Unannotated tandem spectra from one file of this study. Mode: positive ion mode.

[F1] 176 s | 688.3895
#	m/z	intensidade
1	688.3895	100

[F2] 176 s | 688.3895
#	m/z	intensidade
1	81.9417	13
2	84.0765	16
3	90.8939	13
4	106.9481	14
5	108.9063	13
6	127.1121	15
7	128.1074	16
8	175.8460	14
9	377.8259	14
10	688.3896	100

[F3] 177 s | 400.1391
#	m/z	intensidade
1	400.1391	100

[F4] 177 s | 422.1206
#	m/z	intensidade
1	422.1205	100

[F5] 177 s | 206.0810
#	m/z	intensidade
1	206.0809	100

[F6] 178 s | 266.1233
#	m/z	intensidade
1	266.1232	100

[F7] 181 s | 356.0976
#	m/z	intensidade
1	356.0976	100

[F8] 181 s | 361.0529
#	m/z	intensidade
1	361.0529	100

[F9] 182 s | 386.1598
#	m/z	intensidade
1	386.1598	100

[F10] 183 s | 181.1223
#	m/z	intensidade
1	181.1223	100

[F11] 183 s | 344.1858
#	m/z	intensidade
1	344.1857	100

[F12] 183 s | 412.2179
#	m/z	intensidade
1	412.2177	100

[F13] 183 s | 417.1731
#	m/z	intensidade
1	417.1730	100

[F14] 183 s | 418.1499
#	m/z	intensidade
1	418.1501	100

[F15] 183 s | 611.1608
#	m/z	intensidade
1	611.1608	100

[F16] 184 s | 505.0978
#	m/z	intensidade
1	505.0978	100

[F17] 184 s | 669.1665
#	m/z	intensidade
1	669.1666	100

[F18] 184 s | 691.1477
#	m/z	intensidade
1	691.1475	100

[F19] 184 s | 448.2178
#	m/z	intensidade
1	448.2179	100

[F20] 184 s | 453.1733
#	m/z	intensidade
1	453.1734	100

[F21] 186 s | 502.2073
#	m/z	intensidade
1	502.2073	100

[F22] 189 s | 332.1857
#	m/z	intensidade
1	332.1856	100

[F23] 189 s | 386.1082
#	m/z	intensidade
1	386.1083	100

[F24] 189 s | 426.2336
#	m/z	intensidade
1	426.2338	100

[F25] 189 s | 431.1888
#	m/z	intensidade
1	431.1888	100

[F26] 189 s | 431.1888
#	m/z	intensidade
1	285.1303	3
2	431.1888	100

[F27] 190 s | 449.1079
#	m/z	intensidade
1	449.1078	100

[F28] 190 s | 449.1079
#	m/z	intensidade
1	287.0552	100
2	449.1084	4

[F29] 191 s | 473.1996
#	m/z	intensidade
1	473.1996	100

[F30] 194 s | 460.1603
#	m/z	intensidade
1	460.1603	100

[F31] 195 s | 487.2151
#	m/z	intensidade
1	487.2150	100

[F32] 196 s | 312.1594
#	m/z	intensidade
1	312.1595	100

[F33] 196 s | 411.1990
#	m/z	intensidade
1	411.1989	100

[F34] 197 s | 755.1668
#	m/z	intensidade
1	755.1670	100

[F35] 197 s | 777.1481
#	m/z	intensidade
1	777.1480	100

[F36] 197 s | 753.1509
#	m/z	intensidade
1	753.1511	100

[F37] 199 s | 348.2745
#	m/z	intensidade
1	348.2746	100

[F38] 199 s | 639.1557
#	m/z	intensidade
1	639.1556	100

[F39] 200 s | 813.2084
#	m/z	intensidade
1	813.2087	100

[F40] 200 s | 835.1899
#	m/z	intensidade
1	835.1896	100

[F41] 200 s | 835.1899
#	m/z	intensidade
1	73.0686	24
2	169.0475	36
3	185.0420	50
4	189.8715	23
5	271.2235	23
6	324.0242	95
7	325.0310	82
8	329.0840	66
9	529.0903	55
10	640.0424	25
11	835.1855	100

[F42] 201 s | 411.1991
#	m/z	intensidade
1	411.1993	100

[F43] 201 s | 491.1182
#	m/z	intensidade
1	491.1185	100

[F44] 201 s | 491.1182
#	m/z	intensidade
1	287.0553	100
2	491.1190	17

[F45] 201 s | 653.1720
#	m/z	intensidade
1	653.1724	100

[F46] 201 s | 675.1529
#	m/z	intensidade
1	675.1531	100

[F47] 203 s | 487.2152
#	m/z	intensidade
1	487.2153	100

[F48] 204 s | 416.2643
#	m/z	intensidade
1	416.2643	100

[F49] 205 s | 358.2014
#	m/z	intensidade
1	358.2014	100

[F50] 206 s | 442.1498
#	m/z	intensidade
1	442.1499	100

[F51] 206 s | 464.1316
#	m/z	intensidade
1	464.1315	100

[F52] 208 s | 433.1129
#	m/z	intensidade
1	433.1129	100

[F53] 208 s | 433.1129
#	m/z	intensidade
1	271.0601	100

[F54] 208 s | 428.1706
#	m/z	intensidade
1	428.1705	100

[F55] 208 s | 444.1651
#	m/z	intensidade
1	444.1650	100

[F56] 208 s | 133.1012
#	m/z	intensidade
1	133.1012	100

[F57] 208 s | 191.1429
#	m/z	intensidade
1	191.1429	100

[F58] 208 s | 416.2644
#	m/z	intensidade
1	416.2644	100

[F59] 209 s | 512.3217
#	m/z	intensidade
1	512.3217	100

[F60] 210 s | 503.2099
#	m/z	intensidade
1	503.2098	100

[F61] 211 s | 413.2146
#	m/z	intensidade
1	413.2146	100

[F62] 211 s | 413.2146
#	m/z	intensidade
1	50.1798	2
2	65.1791	2
3	72.2378	9
4	82.3472	2
5	96.8340	12
6	187.7370	2
7	203.0537	2
8	385.9701	2
9	413.2148	100

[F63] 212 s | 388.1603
#	m/z	intensidade
1	386.1607	10
2	388.1604	100

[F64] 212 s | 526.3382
#	m/z	intensidade
1	526.3384	100

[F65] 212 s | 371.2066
#	m/z	intensidade
1	371.2067	100

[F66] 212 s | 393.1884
#	m/z	intensidade
1	393.1885	100

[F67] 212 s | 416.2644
#	m/z	intensidade
1	416.2644	100

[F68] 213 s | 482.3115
#	m/z	intensidade
1	482.3115	100

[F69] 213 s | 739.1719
#	m/z	intensidade
1	739.1719	100

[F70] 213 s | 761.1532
#	m/z	intensidade
1	761.1529	100

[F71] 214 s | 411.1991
#	m/z	intensidade
1	411.1992	100

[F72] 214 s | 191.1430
#	m/z	intensidade
1	191.1430	100

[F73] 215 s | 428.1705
#	m/z	intensidade
1	427.1725	1
2	428.1706	100

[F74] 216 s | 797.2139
#	m/z	intensidade
1	797.2141	100

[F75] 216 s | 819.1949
#	m/z	intensidade
1	819.1948	100

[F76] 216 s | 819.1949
#	m/z	intensidade
1	169.0470	29
2	185.0417	23
3	201.0416	10
4	222.1465	10
5	267.0844	18
6	307.0216	11
7	308.0287	100
8	309.0364	70
9	329.0832	56
10	505.3750	11
11	511.8250	12
12	513.0977	44
13	768.9967	11
14	819.1917	75

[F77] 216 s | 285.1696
#	m/z	intensidade
1	285.1696	100

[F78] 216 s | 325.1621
#	m/z	intensidade
1	325.1621	100

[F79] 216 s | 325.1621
#	m/z	intensidade
1	50.6748	2
2	52.2767	3
3	52.6667	2
4	59.2800	3
5	72.1359	17
6	96.8318	9
7	96.8387	13
8	142.5391	3
9	157.5174	3
10	217.0512	3
11	325.1623	100

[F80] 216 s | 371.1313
#	m/z	intensidade
1	371.1313	100

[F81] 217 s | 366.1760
#	m/z	intensidade
1	366.1759	100

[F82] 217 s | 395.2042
#	m/z	intensidade
1	395.2041	100

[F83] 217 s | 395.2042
#	m/z	intensidade
1	77.9835	2
2	80.0566	3
3	343.1877	3
4	373.9800	3
5	395.2038	100

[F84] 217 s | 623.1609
#	m/z	intensidade
1	623.1608	100

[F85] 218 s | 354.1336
#	m/z	intensidade
1	354.1337	100

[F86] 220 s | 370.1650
#	m/z	intensidade
1	370.1650	100

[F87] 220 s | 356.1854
#	m/z	intensidade
1	356.1857	100

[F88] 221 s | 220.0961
#	m/z	intensidade
1	220.0962	100

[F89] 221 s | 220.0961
#	m/z	intensidade
1	205.0734	16
2	220.0968	100

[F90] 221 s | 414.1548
#	m/z	intensidade
1	414.1548	100

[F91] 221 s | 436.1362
#	m/z	intensidade
1	436.1361	100
